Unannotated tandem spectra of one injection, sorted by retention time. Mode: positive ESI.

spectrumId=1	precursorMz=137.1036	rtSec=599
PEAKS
95.0609,483  97.0714,797  119.0627,628  122.0815,628  137.1058,10000
//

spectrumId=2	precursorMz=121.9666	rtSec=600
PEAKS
81.0483,767  83.0600,1458  121.9663,10000
//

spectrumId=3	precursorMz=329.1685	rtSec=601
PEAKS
90.9746,10000  91.0592,2777  125.0641,2858  149.0588,3730  155.9669,2062
158.1075,2062  158.9622,6985  161.9690,2380  181.0850,4760  207.1251,5632
255.1202,2777  283.1450,2460  293.2177,2301  327.1429,3730
//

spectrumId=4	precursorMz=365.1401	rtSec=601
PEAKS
90.9773,2507  123.0391,312  158.9651,2279  163.0760,291  165.0736,510
211.0963,323  226.9523,1530  235.0335,302  255.1494,302  298.9642,312
319.1750,323  320.1490,406  363.2080,500  365.1360,10000
//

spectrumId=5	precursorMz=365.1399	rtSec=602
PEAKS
90.9769,1809  158.9344,406  158.9639,2277  163.0006,589  184.8888,488
196.1185,356  211.0981,295  226.9539,2338  228.9627,406  295.1496,335
331.6735,488  346.1436,325  363.1658,539  365.1366,10000
//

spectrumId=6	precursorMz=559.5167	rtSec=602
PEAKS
87.0457,916  87.9773,858  158.9546,624  170.0343,624  195.9655,682
223.1716,624  226.9466,1150  230.0225,585  283.1219,624  390.0133,780
515.3152,1306  556.3970,1208  557.5060,2671  559.5178,10000
//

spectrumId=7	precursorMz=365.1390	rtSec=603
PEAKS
90.9770,1119  153.0735,290  158.9639,2054  195.0991,456  218.9224,331
219.0675,298  226.9526,3223  230.9740,356  233.0340,315  239.1297,340
298.1878,331  363.1628,365  363.2412,663  365.1370,10000
//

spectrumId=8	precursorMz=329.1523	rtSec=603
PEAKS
90.9776,10000  102.0126,1935  121.0846,1935  123.0422,2259  137.0589,2097
152.0849,1935  158.9557,4676  161.0743,2097  207.1215,6937  217.0646,2178
242.0359,2259  263.1008,2419  311.1538,2419  327.2260,4194
//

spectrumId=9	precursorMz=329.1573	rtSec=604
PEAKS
90.9786,4070  158.9666,818  181.0536,651  190.9024,1487  195.1045,632
216.0540,446  238.0719,632  253.1077,428  256.1161,446  261.0550,539
283.1499,1097  311.2972,446  327.2520,911  329.1572,10000
//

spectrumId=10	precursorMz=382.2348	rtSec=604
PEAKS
90.9788,6871  107.9654,10000  137.0574,5623  155.0667,7292  158.9599,5208
163.0942,5415  170.0309,8123  189.9730,5000  195.1232,8749  226.9505,5208
254.9794,5833  309.1658,5000  339.1542,5833  362.3752,5623
//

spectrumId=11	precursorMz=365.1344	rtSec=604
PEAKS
90.9760,2971  105.0307,359  123.0424,435  158.9630,2292  159.0683,346
161.0156,397  170.0298,435  196.9842,410  226.9512,2458  227.9541,384
297.1279,371  363.1478,359  363.1783,525  365.1351,10000
//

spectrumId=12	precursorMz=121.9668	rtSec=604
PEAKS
121.0793,532  121.9670,6826  122.0757,1236  122.0959,10000
//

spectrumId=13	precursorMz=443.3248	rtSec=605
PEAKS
80.9483,2454  100.1164,4182  170.0308,5090  170.0636,2727  173.0130,2545
191.0118,5272  195.9723,4636  258.9975,4907  326.9897,2454  355.0102,2454
373.1877,3364  399.2256,4636  441.2161,10000  441.3710,2636
//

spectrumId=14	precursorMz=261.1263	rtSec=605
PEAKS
90.9756,7663  119.0893,1443  123.0169,995  125.0315,1592  126.0275,10000
148.0089,995  159.0878,1244  165.0936,1344  172.9895,1145  174.0673,1244
187.9914,1045  200.0822,1145  202.1339,1195  256.2785,1443
//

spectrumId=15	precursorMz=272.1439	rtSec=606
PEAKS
127.0410,2636  134.9936,1818  148.0892,5000  149.0885,1909  172.0881,2636
201.2000,2272  205.0317,1818  205.0864,1909  216.1412,3091  230.1423,10000
231.0996,1818  232.0694,1636  270.2452,1909  270.2780,7091
//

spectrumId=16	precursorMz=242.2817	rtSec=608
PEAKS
85.0990,608  87.9738,540  90.9743,563  106.9479,540  113.0967,540
148.9974,653  166.9894,473  175.0419,540  183.0781,540  203.0887,563
226.1004,540  227.0581,473  227.0901,518  242.2846,10000
//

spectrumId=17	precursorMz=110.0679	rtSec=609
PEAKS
92.0445,785  97.0085,1373  106.0130,1275  110.0710,10000
//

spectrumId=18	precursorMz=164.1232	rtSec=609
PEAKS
83.0617,1235  84.0427,815  96.0830,543  97.9376,1013  107.0582,1013
119.9696,642  123.0841,395  124.0870,10000  146.0982,667  147.0928,568
148.0921,815  159.9785,642
//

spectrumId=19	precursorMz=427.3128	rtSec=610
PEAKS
90.9780,5844  124.0442,1688  152.9686,2230  158.9656,1868  163.0000,2892
190.9692,1747  194.0301,1868  226.9534,10000  237.1139,2169  251.0399,2048
279.1267,3013  360.9793,1747  425.2423,1747  425.2846,3676
//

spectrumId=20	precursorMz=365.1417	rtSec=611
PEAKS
90.9774,3201  158.9634,2086  162.9982,684  163.0848,346  172.0067,287
187.0982,304  195.9726,253  226.9532,3101  230.0746,270  233.0236,287
247.1326,405  363.1817,558  363.2140,270  365.1371,10000
//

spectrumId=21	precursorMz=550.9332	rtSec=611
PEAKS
140.0702,6210  158.9650,5000  216.9277,9310  226.9532,7933  235.9626,5690
277.9217,5520  286.9610,5520  293.1339,7417  298.3433,10000  345.2230,5690
397.1837,6381  399.9371,6552  531.3660,6210  549.2548,7762
//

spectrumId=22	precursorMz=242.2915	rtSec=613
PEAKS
90.9767,10000  107.9653,2614  151.1037,2386  158.0489,2386  174.9976,2045
182.1286,3181  195.9718,4547  213.9769,2045  224.1236,2614  225.1132,1819
//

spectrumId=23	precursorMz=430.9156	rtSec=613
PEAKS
90.9775,2695  124.1208,818  158.9638,1672  224.9695,539  226.9505,10000
258.2080,558  304.9717,558  315.0620,502  341.1891,613  365.1421,725
428.3060,1115  429.1567,948  429.1839,892  429.2850,3049
//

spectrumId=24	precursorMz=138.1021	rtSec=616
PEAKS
80.0452,613  98.0605,660  108.0685,613  121.0381,424  121.0649,660
121.0783,660  122.0853,802  138.1048,10000
//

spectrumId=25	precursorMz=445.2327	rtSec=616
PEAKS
147.0126,1376  152.9653,1006  158.9639,1270  194.0925,873  195.9704,3705
226.9539,1191  243.9383,1270  276.9451,952  331.9472,1588  398.1201,899
399.2376,1641  399.9412,1006  443.2939,952  443.3328,10000
//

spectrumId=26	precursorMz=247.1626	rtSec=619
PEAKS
83.0614,388  85.0412,711  123.0526,582  124.0867,10000  125.0884,2328
148.0847,948  149.0910,410  165.1144,496  180.0192,711  203.1370,431
206.1411,1315  247.1617,1875
//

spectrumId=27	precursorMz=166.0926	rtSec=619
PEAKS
81.0397,469  84.0439,691  123.0875,460  124.0874,10000  125.0722,1667
148.0894,1096
//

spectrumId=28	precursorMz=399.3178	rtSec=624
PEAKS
87.9763,8653  103.0690,2810  104.0081,7306  169.0459,3259  197.0297,2810
221.1173,2696  226.9511,9216  232.9910,3147  234.0251,5170  262.0313,2810
265.1040,2696  397.1707,5392  397.2107,7642  397.2897,10000
//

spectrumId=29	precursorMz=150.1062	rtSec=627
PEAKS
90.9741,4098  91.0535,2786  109.0742,9508  110.0841,10000  117.0713,3441
133.0346,3441  133.0781,2951  134.0710,5246  139.0087,4754
//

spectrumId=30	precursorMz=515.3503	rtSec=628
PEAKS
101.0707,714  176.9956,696  181.0845,732  190.0915,623  200.9551,623
226.9536,732  263.9497,604  276.9431,696  311.9417,714  331.9434,916
379.9914,623  391.8478,897  399.9281,769  515.3565,10000
//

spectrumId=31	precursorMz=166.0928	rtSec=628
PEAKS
107.0616,626  123.0902,455  124.0866,10000  125.0856,996  148.0869,607
//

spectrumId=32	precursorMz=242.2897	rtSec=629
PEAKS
85.1007,7538  87.9773,3152  90.9770,10000  107.9639,2603  161.0174,3425
162.1040,2192  170.0811,3700  173.9805,2603  175.0023,3288  175.0308,3564
184.8926,2739  195.9694,5893
//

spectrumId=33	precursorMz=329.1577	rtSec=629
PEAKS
90.9771,1633  91.9785,429  124.0866,561  139.0122,462  144.9898,479
178.9783,429  199.0256,495  207.1255,1486  248.1149,462  283.0195,594
327.1463,462  327.1812,792  327.2504,479  329.1572,10000
//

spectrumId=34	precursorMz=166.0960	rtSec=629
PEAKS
80.9446,158  83.0623,269  84.0470,348  86.0594,158  107.0696,253
123.0752,179  124.0864,5161  125.0757,901  148.0889,722  166.0984,10000
//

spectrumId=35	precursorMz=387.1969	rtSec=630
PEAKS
168.0410,667  169.0361,1433  177.1243,454  190.0189,936  218.9158,411
255.0485,497  290.3081,482  339.0532,411  341.1994,837  385.1788,667
385.2210,638  385.2578,3105  385.2906,1305  387.2004,10000
//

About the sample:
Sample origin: Homo sapiens
MS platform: impact
Preparation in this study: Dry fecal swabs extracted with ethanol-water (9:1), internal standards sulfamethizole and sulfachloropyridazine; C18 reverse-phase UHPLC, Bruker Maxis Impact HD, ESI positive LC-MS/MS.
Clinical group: healthy
Extract: ethanol-water (9:1)
Time: day 6
Material: feces
Method: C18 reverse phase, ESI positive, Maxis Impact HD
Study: Malawi Legume Study
Keywords: Stool, metabolomics
Repository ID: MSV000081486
